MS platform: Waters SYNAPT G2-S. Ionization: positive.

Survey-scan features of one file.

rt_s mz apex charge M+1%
960 447.271 2.0e2 - -
960 571.315 1.4e2 - -
960 171.113 2.3e2 - -
961 157.976 1.6e2 - -
961 125.107 1.4e2 - -
961 187.125 1.5e2 - -
962 157.974 2.7e2 - -
962 147.011 1.5e2 - -
962 331.213 1.4e2 - -
962 171.149 3.0e2 - -
963 155.974 1.4e2 - -
963 199.181 2.5e2 - -
963 492.281 2.0e2 - -
965 240.232 1.9e2 - -
965 345.282 1.8e2 - -
965 325.214 1.6e2 - -
965 150.112 1.6e2 - -
965 229.050 1.5e2 - -
966 331.213 2.1e2 - -
966 477.261 2.2e2 - -
966 157.974 3.0e2 - -
966 149.024 1.6e2 - -
967 199.179 1.5e2 - -
968 153.139 1.4e2 - -
968 59.061 2.1e2 - -
969 365.208 1.7e2 - -
970 124.024 1.8e2 - -
970 503.288 1.3e2 - -
970 325.212 1.5e2 - -
970 256.963 2.1e2 - -
970 230.247 1.7e2 - -
971 331.716 1.4e2 - -
971 155.976 1.7e2 - -
971 171.113 1.3e2 - -
971 513.309 2.3e2 - -
972 240.231 2.1e2 - -
972 194.117 2.3e2 - -
972 150.112 2.2e2 - -
972 59.060 1.4e2 - -
973 477.261 1.6e2 - -
